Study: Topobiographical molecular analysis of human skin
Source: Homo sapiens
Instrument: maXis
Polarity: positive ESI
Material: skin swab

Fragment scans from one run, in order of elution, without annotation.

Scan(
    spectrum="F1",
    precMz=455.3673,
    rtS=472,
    mz_array=[455.3706,453.3719,453.3188,439.3771,435.3009,417.3828,417.3338,416.2747,415.2733,414.3762,413.1914,405.4064,379.2962,360.2396,316.2458,285.2290,283.2648,251.1691,241.1967,239.2331,237.1810,236.9973,204.1868,201.1329,199.1324,199.0967,196.1787,189.1748,177.1039,171.1175,163.1399,149.1369,145.0905,144.1079,141.1117,118.0802],
    intensity_array=[100.00,7.23,6.32,6.02,6.63,6.63,4.52,8.13,6.02,4.52,7.53,5.72,6.32,6.02,6.93,5.72,6.32,6.93,6.93,18.37,6.93,6.02,6.63,6.93,10.85,6.63,6.32,8.44,7.83,6.02,5.72,6.32,6.93,5.72,6.63,6.02]
)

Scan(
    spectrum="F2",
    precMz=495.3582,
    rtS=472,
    mz_array=[495.3657,492.4113,483.3619,479.4074,477.3486,475.3742,475.2967,465.7867,461.3820,458.3900,457.3627,445.4056,445.3740,412.3735,387.3303,354.3021,314.2725,277.2151,271.3269,271.2484,239.0125,223.0930,219.2094,209.1198,203.1767,200.1529,183.1732,177.1594,166.1271,161.1273,155.1249,151.1516,150.1364,137.1299,107.0841,97.0621],
    intensity_array=[100.00,6.52,4.28,4.48,4.07,4.68,4.28,4.68,5.09,4.28,10.39,4.48,4.48,4.89,4.07,4.07,3.87,4.28,4.48,4.28,4.68,3.87,3.87,4.28,7.74,4.07,4.89,3.87,4.07,3.87,4.89,3.87,4.48,4.68,4.68,4.28]
)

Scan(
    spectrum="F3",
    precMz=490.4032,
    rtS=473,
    mz_array=[490.4005,457.3698,456.3753,455.3700,451.3237,447.3757,439.3172,432.1376,431.3568,427.3605,419.2208,372.2205,369.2689,337.3002,335.2549,333.2847,331.2808,314.2771,313.2737,266.2194,251.0417,245.0780,240.2474,239.2368,239.1570,226.0948,224.1171,218.1438,217.1429,211.1632,157.0549,151.0782,143.1025,125.1348,110.1071,105.0307],
    intensity_array=[8.49,9.75,66.02,100.00,6.92,8.49,7.86,6.60,7.55,6.60,6.92,6.92,6.60,9.44,7.55,7.23,15.41,9.12,26.42,6.60,6.92,6.60,7.23,16.04,8.18,8.18,6.92,12.57,26.42,13.53,7.23,7.55,10.06,6.60,7.86,6.29]
)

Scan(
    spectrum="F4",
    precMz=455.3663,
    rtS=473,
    mz_array=[455.3730,453.3624,452.8211,452.3693,452.3241,438.2428,430.2386,425.3101,424.3206,416.3418,414.3866,413.3702,413.1855,411.3648,392.8671,373.2646,327.2581,323.2958,314.2755,300.2772,282.1884,239.2322,199.1472,193.1551,182.1452,175.1542,173.1469,143.1025,142.9955,142.1149,126.1019,125.0949,117.0907,111.1171,109.0976,95.0861],
    intensity_array=[100.00,6.71,7.72,7.72,7.72,7.05,7.05,8.06,7.72,9.39,7.72,8.06,7.05,7.39,7.05,6.71,6.71,7.72,6.71,6.71,7.39,8.06,6.71,6.71,7.72,7.39,7.39,7.72,8.72,7.05,8.72,20.13,8.06,8.39,12.08,6.38]
)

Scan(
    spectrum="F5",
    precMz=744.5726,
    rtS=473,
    mz_array=[744.5826,742.5630,741.5589,729.5392,728.5533,727.5587,726.4769,724.5115,690.4785,640.9792,625.3359,573.4075,543.4077,523.4112,505.3661,423.3015,410.3533,370.3548,367.2431,365.1293,353.3036,352.2095,337.1041,309.2001,290.7217,285.0780,271.1927,261.2055,225.1273,211.1459,200.1328,187.1131,183.1125,164.0783,133.0882,96.0891],
    intensity_array=[100.00,10.69,10.06,11.32,13.53,11.95,6.60,7.55,9.44,6.92,6.60,6.60,6.92,6.60,6.60,6.60,6.60,7.55,7.23,9.44,6.60,7.86,40.26,11.95,6.60,6.60,7.86,7.55,6.92,6.60,6.29,6.29,6.92,6.29,6.92,7.55]
)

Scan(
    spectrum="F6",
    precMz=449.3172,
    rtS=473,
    mz_array=[449.3226,437.2445,435.3798,435.3176,433.3829,432.4187,429.7727,429.3792,428.3683,428.2449,413.3291,395.3233,389.3394,366.1293,331.2046,314.2866,303.2197,302.2131,275.1623,219.1741,217.1567,207.1321,199.1444,199.1079,183.1824,173.1129,155.1769,152.0622,142.0746,131.0856,125.1304,119.0840],
    intensity_array=[100.00,5.01,5.28,10.03,7.12,5.80,6.07,4.49,5.80,5.01,6.86,6.07,3.69,4.22,5.80,6.60,7.65,5.28,5.01,6.07,5.01,5.01,5.80,5.28,5.28,6.34,7.12,5.28,5.01,6.34,7.39,8.44]
)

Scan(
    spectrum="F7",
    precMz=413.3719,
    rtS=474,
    mz_array=[413.3748,411.3606,396.3678,395.3641,231.1714,219.1724,213.1648,159.1153,105.0693],
    intensity_array=[40.97,100.00,7.81,30.40,4.21,4.06,4.14,5.59,6.20]
)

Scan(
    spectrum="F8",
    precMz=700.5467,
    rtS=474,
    mz_array=[700.5560,696.4784,685.5421,684.5370,683.5291,665.5268,651.4713,593.5869,514.3354,493.3925,477.3398,473.3044,427.2250,421.3116,403.2436,362.1969,357.3348,337.0945,313.3101,309.1942,307.2663,301.1183,287.0451,254.1682,254.0066,236.0891,223.1349,221.1340,205.1567,177.1118,168.0984,163.0764,147.0754,135.1188,133.0859,105.0312],
    intensity_array=[100.00,4.29,5.52,11.04,36.21,6.34,4.70,6.54,4.29,4.50,4.70,4.70,4.09,4.50,4.91,4.09,4.29,5.93,4.09,4.50,4.50,5.52,4.91,4.50,4.09,4.29,4.09,7.77,4.70,5.32,5.11,14.72,4.70,4.91,14.32,12.07]
)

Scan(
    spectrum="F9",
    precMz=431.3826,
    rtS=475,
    mz_array=[431.3837,429.3536,415.3807,414.3808,413.3757,411.3365,396.3698,395.3631,393.3508,341.3250,285.2592,273.2242,253.1943,253.0948,242.1964,215.1806,213.1634,203.1058,201.1599,189.1644,175.1040,173.1259,162.1308,161.1374,159.1135,157.0959,155.0828,149.0446,146.8440,128.0630,125.1348,123.0772,119.0838,115.0493,109.0997,91.0527],
    intensity_array=[7.67,8.73,7.41,51.61,100.00,6.35,11.90,31.23,10.05,9.00,6.09,6.09,10.58,6.88,6.09,6.09,8.20,6.62,9.00,6.09,6.09,5.82,6.35,6.35,10.05,7.67,6.35,6.88,6.09,6.35,6.62,6.88,10.31,5.82,6.88,6.88]
)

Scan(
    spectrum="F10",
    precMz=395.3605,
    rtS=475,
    mz_array=[395.3662,393.3429,393.2572,363.2647,329.2860,301.2840,283.2447,269.1796,263.1562,255.2090,251.1786,241.1967,227.1783,219.2094,213.1612,203.1759,201.1625,201.0681,198.9957,186.1407,180.0956,175.1453,173.1274,160.1179,159.1154,153.1552,145.1012,139.1488,133.0981,131.0838,130.0745,121.9549,111.1136,109.1003,107.0825,105.0648],
    intensity_array=[100.00,6.36,5.62,6.60,6.85,8.07,5.62,6.36,5.62,8.80,5.38,8.56,9.78,10.76,8.07,5.87,16.14,5.87,5.38,6.36,5.38,11.98,5.62,6.60,10.76,5.62,15.89,5.87,11.49,6.11,5.38,6.11,5.38,10.02,5.38,9.53]
)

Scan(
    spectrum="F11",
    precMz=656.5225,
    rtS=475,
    mz_array=[656.5297,654.3416,654.2907,653.4355,641.5168,640.5239,640.4899,639.4983,639.3419,429.3399,416.2564,415.2557,413.3794,401.3634,395.7253,365.1922,357.3661,357.3398,349.7623,343.2248,329.2247,313.3094,313.2723,311.2381,309.2874,309.1846,303.2127,291.2473,224.1439,177.1115,137.1299,134.0923,133.0852,125.0948,113.0598,100.0045],
    intensity_array=[100.00,6.59,7.48,8.69,6.88,16.16,10.18,61.38,7.18,8.39,7.18,22.75,7.18,7.48,8.69,7.48,6.88,9.58,6.59,6.59,7.78,8.98,7.78,7.78,6.88,6.88,6.59,7.18,7.18,17.37,6.59,6.59,12.57,6.88,6.88,6.59]
)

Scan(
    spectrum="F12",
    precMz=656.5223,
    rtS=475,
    mz_array=[656.5300,654.4459,653.4402,641.5090,640.5023,639.5038,638.5200,465.3620,458.8061,438.4092,415.2499,403.2077,402.2621,371.2468,358.3365,357.3302,353.2224,327.2026,320.2928,314.3042,313.3063,313.1702,284.1790,270.2931,265.1658,177.1104,176.1051,169.1961,165.0909,142.0935,141.1164,137.1346,135.1068,133.0865,119.0891,95.0861],
    intensity_array=[100.00,2.80,4.30,5.11,7.21,34.74,3.50,2.30,2.20,2.20,4.71,2.70,2.30,2.80,3.60,6.11,2.60,5.30,2.30,2.30,3.70,2.30,2.20,2.80,3.40,3.70,2.30,2.30,2.20,2.20,2.60,2.20,2.30,8.41,2.20,2.20]
)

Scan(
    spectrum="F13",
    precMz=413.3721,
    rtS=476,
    mz_array=[413.3749,411.3599,397.3704,396.3719,395.3646,255.2107,255.0724,235.2376,227.1824,201.1633,179.1444,159.1178,145.1006,135.1165,129.0682,128.0608,107.0452,105.0682,91.0555],
    intensity_array=[66.89,100.00,6.51,13.16,40.16,4.34,4.07,5.70,5.29,4.61,4.21,4.89,6.24,5.70,5.02,5.70,4.21,5.29,6.92]
)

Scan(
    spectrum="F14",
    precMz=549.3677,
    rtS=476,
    mz_array=[549.3753,547.3619,536.9963,535.0834,528.9843,527.9855,519.0038,513.3440,511.3908,510.2180,504.1511,468.3519,463.2072,403.3474,398.3439,395.3853,363.2117,342.9321,338.1259,313.3180,299.9258,298.3372,296.2959,295.1828,269.0524,245.1994,244.9193,228.9076,198.0321,190.1331,178.8757,141.1117,130.0619,119.0826,111.0835,95.0066],
    intensity_array=[100.00,24.78,5.97,6.27,6.57,7.17,7.46,6.87,6.87,5.97,8.06,5.67,6.87,7.17,6.27,8.06,7.17,5.67,5.97,6.57,6.27,6.87,5.37,7.46,5.97,6.87,6.27,6.27,5.67,6.27,7.76,8.36,5.67,6.87,6.87,6.27]
)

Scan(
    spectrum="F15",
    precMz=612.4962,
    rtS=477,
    mz_array=[612.5045,610.3832,605.9200,603.4267,597.4838,596.4824,595.4763,590.3123,551.1890,534.0676,419.3643,413.3815,371.2234,353.1205,337.2455,323.1814,317.2224,313.3098,282.2852,270.2964,269.2873,265.1587,239.1479,231.1118,219.0858,201.1752,188.1180,177.1117,165.1573,161.1349,152.1137,141.1636,133.0860,129.0120,109.1007,95.0454],
    intensity_array=[100.00,5.79,4.07,3.76,9.23,28.78,45.07,4.23,3.60,3.91,3.60,6.88,11.90,3.76,3.76,4.23,3.60,9.39,3.91,4.38,3.44,6.10,3.60,3.60,3.44,3.44,3.60,5.32,4.85,3.60,3.76,3.76,6.57,4.07,3.44,3.76]
)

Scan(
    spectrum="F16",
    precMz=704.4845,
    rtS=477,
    mz_array=[702.5121,702.1884,659.4884,655.7206,634.3971,602.4210,571.4398,543.4438,543.3732,542.4396,541.4639,540.4619,471.3557,430.2715,403.2476,378.3669,366.1348,365.1331,338.1099,255.1328,166.0964,163.0712,157.1073,156.1001,147.0513,141.0786,140.0674,138.0937,131.0319,128.0697,126.0937,114.0578,110.0969,108.0845,96.0784,77.0394],
    intensity_array=[35.72,7.14,6.57,6.85,7.14,8.00,9.14,37.72,6.57,82.86,32.57,68.26,7.14,7.14,6.57,10.57,12.57,100.00,6.85,7.14,7.14,10.57,8.57,9.72,7.14,9.14,10.57,12.85,6.29,6.57,7.43,6.85,6.29,7.43,6.85,6.57]
)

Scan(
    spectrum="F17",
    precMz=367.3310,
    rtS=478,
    mz_array=[367.3350,365.1348,255.2130,247.2395,241.1944,159.1147,157.0994,147.1145,145.1005,133.0999,131.0836,117.0681],
    intensity_array=[88.82,100.00,6.41,9.29,6.41,8.69,4.55,5.62,12.49,8.87,6.18,6.32]
)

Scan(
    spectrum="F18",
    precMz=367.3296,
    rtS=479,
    mz_array=[367.3339,365.1347,255.2075,117.0697],
    intensity_array=[28.59,100.00,5.06,5.86]
)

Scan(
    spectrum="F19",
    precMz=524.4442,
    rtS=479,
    mz_array=[524.4512,522.3209,522.2158,521.3888,521.2050,508.4295,507.4232,506.4258,498.4887,485.3352,432.2905,421.3933,419.3618,357.3257,331.2950,313.3092,295.2244,283.1742,278.1715,277.2086,239.2307,226.2712,223.2399,222.1499,221.1322,189.1573,178.1133,177.1124,169.2009,157.0350,155.1844,139.1441,134.0854,133.0825,123.1169,97.1032],
    intensity_array=[37.96,5.19,8.73,7.31,12.73,25.95,100.00,5.66,5.19,5.90,5.19,5.43,6.37,11.08,6.60,15.10,15.33,12.03,5.43,8.49,5.66,5.19,5.90,5.19,5.43,5.43,4.95,6.60,5.43,7.07,6.13,5.66,4.95,15.10,6.37,5.19]
)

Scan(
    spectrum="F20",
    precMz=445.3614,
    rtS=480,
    mz_array=[445.3669,443.3415,442.3629,429.3648,428.3551,427.3550,425.3392,413.3415,410.3475,409.3456,397.3008,385.3332,381.3496,344.2734,339.2600,327.3065,287.1998,281.2238,279.2070,273.1815,271.2057,259.1682,237.1615,233.1508,221.2333,219.1410,203.1443,196.1229,195.1154,194.1234,174.1397,169.1052,133.1074,109.0997,107.0856,95.0482],
    intensity_array=[100.00,8.59,8.39,9.85,6.92,37.11,9.01,15.72,5.87,13.62,5.66,5.03,7.76,5.45,7.55,7.34,11.74,5.45,6.08,9.85,6.92,11.11,8.59,9.85,5.24,7.76,5.03,5.03,8.59,5.03,5.24,7.34,5.45,9.01,9.22,5.24]
)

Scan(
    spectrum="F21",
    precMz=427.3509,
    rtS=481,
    mz_array=[427.3546,425.3668,413.3369,409.3889,409.3384,408.3703,407.3622,379.7299,363.3139,345.2739,331.2647,331.2008,297.2509,291.9670,285.2524,264.1990,249.1848,231.2074,217.1911,213.1671,205.1914,203.1806,189.1774,178.1690,161.1323,157.1031,153.0985,137.1275,135.1179,127.0727,123.1169,119.0835,109.1008,107.0857,106.0888,95.0867],
    intensity_array=[100.00,15.95,11.66,7.98,15.33,11.96,11.35,8.28,8.89,7.06,11.04,7.36,8.28,7.06,7.06,8.28,11.35,20.86,11.66,7.67,22.71,6.75,7.67,12.88,11.96,6.75,8.59,7.06,10.43,8.28,7.67,12.88,12.88,11.96,7.06,8.28]
)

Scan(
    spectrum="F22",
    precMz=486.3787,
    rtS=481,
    mz_array=[486.3819,484.3936,470.7859,469.4065,467.3844,467.3412,466.7955,456.3350,454.3629,453.3575,435.3796,435.3506,427.3522,377.3780,313.2734,312.2841,253.2277,250.1712,231.0906,229.2115,229.1543,226.1695,215.1230,209.0967,207.0977,201.9796,194.1234,185.1114,173.1128,169.0845,152.0793,136.0795,131.0796,128.0585,125.0569,112.0853],
    intensity_array=[100.00,29.72,10.85,11.33,9.91,10.38,11.79,11.79,16.04,28.78,9.44,9.44,12.27,10.38,20.28,13.21,9.44,8.96,8.96,9.44,8.96,12.27,15.57,8.96,8.96,10.85,9.44,11.33,9.44,9.44,9.44,8.96,10.85,8.96,10.85,11.79]
)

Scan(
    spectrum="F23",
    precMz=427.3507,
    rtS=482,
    mz_array=[427.3563,425.3731,425.3416,413.3323,407.3591,332.2596,313.2863,311.2721,299.2759,275.1938,263.1997,250.1838,245.2235,235.1613,233.1859,232.2180,231.2089,223.1652,218.1965,217.1924,206.1988,205.1937,203.1799,201.1627,191.1777,178.1647,177.1607,175.1434,173.0918,161.1311,147.1163,135.1160,123.1175,121.0990,109.1010,95.0862],
    intensity_array=[100.00,23.46,6.36,5.96,9.54,8.35,5.57,7.75,9.34,7.16,10.93,6.36,10.93,7.35,6.76,7.75,10.53,8.55,6.36,17.10,10.53,38.57,13.32,7.95,8.75,7.56,6.76,6.96,5.96,13.51,6.96,7.75,12.32,16.30,13.32,11.53]
)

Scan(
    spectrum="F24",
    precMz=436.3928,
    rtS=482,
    mz_array=[436.3979,434.2868,421.3873,421.3516,420.3747,419.3719,419.3019,375.3483,345.3515,338.3123,337.2855,313.3111,307.2558,285.2871,270.2832,253.2372,228.2338,227.2262,225.2555,221.2363,215.1077,195.1217,184.0714,177.1126,165.0985,154.1211,151.0976,147.1139,135.0725,134.8462,133.0840,127.1444,120.8726,119.0915,111.1170,95.0899],
    intensity_array=[8.92,4.57,5.40,5.19,24.28,100.00,4.57,8.92,4.77,5.40,4.98,10.58,5.60,4.57,5.40,5.40,4.36,4.36,7.89,4.57,4.36,31.32,4.57,6.23,4.98,5.19,14.11,4.57,4.36,5.60,22.00,4.36,4.98,4.36,8.92,4.77]
)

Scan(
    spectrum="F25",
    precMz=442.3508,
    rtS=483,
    mz_array=[442.3531,439.3539,427.3581,426.3373,425.3330,423.3297,401.2657,391.3333,368.2189,343.2597,302.2337,298.2204,293.2219,287.2033,284.0817,273.2132,271.2057,253.2055,239.2368,233.2171,233.1655,231.2115,213.1584,213.1323,201.0257,198.1496,187.1131,169.0974,163.0282,141.1123,140.1073,137.1322,133.1000,121.0985,120.0848,106.0458],
    intensity_array=[100.00,13.48,20.22,20.80,37.65,11.24,14.61,19.67,11.24,11.24,11.80,12.36,11.80,11.24,11.80,17.98,11.80,11.80,12.36,12.93,14.05,11.80,11.80,15.73,13.48,15.17,14.61,11.24,11.80,13.48,11.80,11.24,11.24,21.91,11.80,14.05]
)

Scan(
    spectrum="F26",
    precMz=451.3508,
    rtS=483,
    mz_array=[451.3528,434.3982,433.3869,431.3402,415.3556,392.3427,391.3332,316.2293,275.1950,261.1819,239.1782,229.1973,218.1978,216.1791,203.1769,202.1646,201.1631,197.1098,191.1805,189.1636,189.0926,187.1454,185.1327,177.1653,163.1489,157.1022,147.1192,145.0984,135.1173,135.0840,131.0825,121.0987,109.1162,109.1013,108.0886,103.0555],
    intensity_array=[100.00,11.98,13.64,13.64,11.57,26.44,64.06,12.81,10.33,13.64,14.47,10.33,10.33,15.70,34.72,19.01,46.29,10.33,11.16,26.86,10.33,27.69,18.18,14.05,19.42,10.33,14.47,16.53,15.70,10.33,17.77,17.36,11.16,18.59,10.33,11.57]
)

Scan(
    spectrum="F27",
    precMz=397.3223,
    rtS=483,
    mz_array=[397.3255,395.3661,394.3578,394.3183,381.3626,376.1854,313.1612,308.1136,288.1947,284.2459,273.2197,245.1891,244.0736,239.1753,217.0540,201.1610,197.0511,185.1275,178.1690,161.1348,159.1021,156.0573,145.1023,142.0768,135.1187,134.1038,133.1025,131.0842,125.1347,121.1044,119.0872,116.9680,105.0673],
    intensity_array=[100.00,10.05,4.58,2.67,2.55,2.42,2.16,2.55,2.67,3.44,2.42,2.42,2.55,2.93,3.31,3.69,2.42,2.42,2.55,3.18,2.80,3.18,3.18,2.93,4.07,2.55,3.69,2.55,3.05,2.93,3.56,2.80,4.96]
)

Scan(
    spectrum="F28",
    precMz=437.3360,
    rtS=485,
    mz_array=[437.3384,435.3218,421.3606,420.3762,419.3605,363.2797,317.2293,313.1724,312.2384,309.1720,286.2506,269.1893,235.1460,229.1001,223.1537,215.1369,211.1488,208.1244,205.1595,199.1022,197.1296,191.1734,187.1538,172.1254,170.1072,157.0972,149.0106,147.1127,143.0825,141.1659,138.1375,133.0881,111.0793,110.0653,107.0843,93.0699],
    intensity_array=[100.00,5.27,6.91,6.37,4.91,5.27,4.18,4.73,4.00,5.09,4.18,4.54,4.36,4.18,4.54,4.18,3.82,5.45,3.82,4.73,7.09,4.54,4.18,4.18,4.00,4.73,4.18,4.00,6.54,4.00,4.18,4.00,4.18,4.73,4.36,4.00]
)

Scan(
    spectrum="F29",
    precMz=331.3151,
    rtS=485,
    mz_array=[329.2802,313.2932,306.9108,292.6978,175.1460,161.1323,151.1124,151.0611,150.0623,149.0586,148.8529,145.0689,134.0992,110.1029,106.0358,105.0327],
    intensity_array=[5.18,5.18,5.18,5.18,5.18,5.99,5.45,7.35,15.81,100.00,6.54,6.54,5.18,5.72,5.45,30.79]
)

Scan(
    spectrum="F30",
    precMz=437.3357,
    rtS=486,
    mz_array=[437.3400,421.3544,419.3303,401.3731,391.3472,361.2892,335.2510,281.1871,239.1462,229.1181,227.1436,217.1565,216.1411,215.1447,214.1238,213.1215,208.1261,205.1566,201.1582,195.1149,187.1490,185.1302,177.1249,175.1460,175.1064,173.1306,161.0944,159.1120,157.0966,149.1173,149.0931,147.1194,145.0986,133.0967,121.0992,95.0822],
    intensity_array=[100.00,2.38,2.98,1.69,1.99,1.39,1.54,1.44,2.19,1.94,1.74,1.54,1.34,2.29,1.74,2.93,1.39,1.74,1.84,2.53,3.28,1.74,2.04,2.24,1.89,2.24,2.98,1.59,2.04,1.34,1.69,1.99,1.99,2.04,1.94,2.14]
)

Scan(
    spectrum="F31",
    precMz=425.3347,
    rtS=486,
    mz_array=[425.3394,423.3589,423.3178,423.1919,409.3320,408.3659,408.3377,407.3618,407.3240,384.7285,373.9252,293.2218,286.1799,273.2197,261.1474,243.1907,231.2065,229.1964,208.0888,203.1794,198.1859,183.1138,179.1443,177.1599,177.1196,169.1051,163.1474,160.1168,146.1040,144.0935,133.1001,131.0874,129.0711,107.0813,106.0724,95.0860],
    intensity_array=[100.00,6.45,7.14,7.60,5.53,9.45,6.45,10.37,8.06,5.07,5.99,5.07,5.76,5.30,5.30,5.07,7.60,5.76,5.30,5.76,5.30,5.07,5.99,7.37,5.30,5.53,7.60,5.07,5.53,5.07,8.98,5.07,6.22,5.76,5.76,10.14]
)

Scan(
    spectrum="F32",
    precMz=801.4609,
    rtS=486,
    mz_array=[684.9409,505.2585,460.3261,459.3207,455.3416,437.3341,366.1408,365.1323,215.1280,146.1052,121.0628],
    intensity_array=[4.18,4.34,27.98,100.00,4.50,9.81,12.38,33.45,4.02,4.34,4.02]
)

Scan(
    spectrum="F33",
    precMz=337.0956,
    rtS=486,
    mz_array=[335.2824,335.1899,318.0974,288.2791,266.1868,211.0764,115.1133],
    intensity_array=[67.73,58.06,100.00,64.50,74.17,70.94,67.73]
)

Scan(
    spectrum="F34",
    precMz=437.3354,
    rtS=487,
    mz_array=[437.3413,435.3589,435.1846,421.3600,419.3877,394.3184,375.3184,341.7364,330.2499,312.2349,281.1823,263.2594,241.1608,235.1460,227.1782,223.1166,209.1283,205.1595,199.1511,199.1115,197.1295,177.1145,171.1159,169.0970,165.0883,163.1196,157.0993,145.0985,145.0641,135.0795,123.1152,120.0914,117.0712,116.0602,109.1017,97.0640],
    intensity_array=[100.00,3.05,2.01,2.97,2.73,2.57,1.93,2.01,2.17,1.93,1.93,2.81,2.73,1.93,2.09,2.09,2.89,2.01,3.05,2.41,3.78,1.93,1.93,1.85,1.85,2.01,3.38,2.73,2.09,1.85,2.33,2.01,2.01,3.05,3.38,1.85]
)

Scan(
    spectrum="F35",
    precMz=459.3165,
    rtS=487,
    mz_array=[459.3224,457.7929,456.3562,439.3362,427.3614,427.3222,425.3531,423.3436,411.3484,409.3530,399.0861,358.3740,343.3076,313.2475,303.2299,287.2303,259.1689,247.1990,243.1582,225.1988,216.1762,203.1398,191.1817,189.1556,185.1315,183.1070,177.0879,170.1046,167.1382,167.1074,139.1441,131.0842,129.0684,119.0845,109.0638,107.0905],
    intensity_array=[100.00,6.83,5.74,6.29,18.03,6.56,6.01,12.57,6.83,10.11,6.01,6.01,6.56,5.47,9.84,6.56,7.10,7.10,5.47,5.47,5.47,6.01,11.20,6.83,6.01,6.83,6.01,6.01,5.47,5.47,5.74,5.74,5.74,6.56,6.01,6.56]
)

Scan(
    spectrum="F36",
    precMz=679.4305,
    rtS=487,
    mz_array=[679.4400,677.4558,677.4260,663.4801,642.4469,641.4477,640.9335,632.2504,579.3881,543.3934,469.3462,417.8336,402.2145,384.2045,379.2419,377.2698,366.1372,365.1331,345.2037,338.1016,337.1049,309.2419,305.1718,296.1707,259.2425,251.1218,241.1318,233.1685,224.0962,215.1164,213.1099,211.1660,195.0941,175.0960,125.0957,124.1138],
    intensity_array=[100.00,8.29,6.48,2.50,2.73,2.73,2.39,2.95,2.84,2.61,2.61,2.61,3.30,2.95,2.39,2.39,17.50,30.57,2.39,8.07,25.46,2.39,2.39,2.50,2.27,2.27,2.39,2.39,2.95,2.39,4.54,2.73,2.27,2.73,3.64,2.27]
)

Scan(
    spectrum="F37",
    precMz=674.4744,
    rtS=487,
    mz_array=[674.4844,671.4478,657.4516,642.4495,641.4456,640.4478,639.4421,638.4583,637.4327,514.3623,484.3699,483.3636,470.4409,470.3598,469.3480,402.2181,401.2142,384.2087,383.2020,365.1379,337.1005,324.2974,313.2848,275.0797,228.1291,227.1266,213.1106,191.0223,189.1093,157.0850,153.0887,126.0949,125.1325,125.0976,111.0783,107.0864],
    intensity_array=[54.69,12.39,12.82,12.39,11.54,46.14,67.09,10.25,11.54,14.10,30.76,47.00,10.25,11.11,52.15,16.24,83.35,30.35,100.00,33.76,13.24,11.54,11.54,10.68,32.06,55.57,61.96,10.68,11.54,11.11,12.82,11.96,9.83,17.94,10.68,13.67]
)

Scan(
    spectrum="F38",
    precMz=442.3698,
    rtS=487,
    mz_array=[442.3746,427.3517,426.3822,399.3558,381.3488,287.2321,243.2180,235.1696,233.1888,217.1927,215.1848,213.1642,201.1608,199.1479,190.1666,189.1628,177.1662,175.1453,173.1323,155.0778,149.0948,147.1174,145.1001,144.0902,137.1324,135.1145,135.0806,133.0993,123.1145,121.0996,119.0841,109.1005,107.0844,105.0691,95.0843,93.0709],
    intensity_array=[100.00,5.11,3.01,3.29,3.08,4.20,2.66,2.87,2.66,2.73,2.66,2.66,2.80,2.80,3.22,4.97,2.80,4.62,3.78,2.94,18.47,5.95,6.86,2.73,4.48,3.99,6.23,6.16,4.13,10.36,6.58,3.22,6.58,4.62,3.08,2.66]
)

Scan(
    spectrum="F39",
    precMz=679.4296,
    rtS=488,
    mz_array=[679.4393,677.4875,677.4411,676.4814,675.4496,645.4617,641.4875,641.4523,597.1866,547.3356,489.3556,423.2769,407.3141,401.3375,384.1998,367.1410,366.1358,365.1346,363.2458,353.2326,338.1136,337.2308,337.1031,336.1364,323.1671,316.9639,305.1476,267.0180,231.0967,195.1275,175.1128,171.1071,151.8710,109.0623,107.0864,95.0822],
    intensity_array=[100.00,7.74,9.68,12.59,7.10,8.39,7.74,9.36,7.42,7.42,7.10,8.39,8.06,7.10,8.06,10.00,32.59,53.86,8.39,8.71,10.00,7.42,46.46,6.77,6.77,7.10,7.10,7.42,6.77,6.77,8.71,6.77,7.74,8.06,6.45,8.06]
)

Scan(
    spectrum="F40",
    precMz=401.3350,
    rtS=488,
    mz_array=[401.3390,399.3049,389.7576,384.3331,383.3307,383.2924,381.2619,347.9984,335.6627,292.2744,291.2673,250.1524,225.1630,217.0951,199.1444,199.0676,191.1460,186.1326,166.0887,159.1186,157.1017,150.1340,147.1178,146.0693,142.0793,136.1167,135.0786,133.0996,131.0854,121.0607,119.0865,117.0734,108.0866,105.0711,95.0822,93.0690],
    intensity_array=[100.00,4.25,2.26,1.91,2.95,1.91,2.08,2.60,2.00,4.69,10.42,2.26,2.00,1.91,1.91,2.17,1.91,1.91,1.82,2.26,7.20,2.26,2.00,1.91,2.00,1.82,1.82,3.12,3.47,2.00,2.08,1.82,2.00,2.08,1.91,5.21]
)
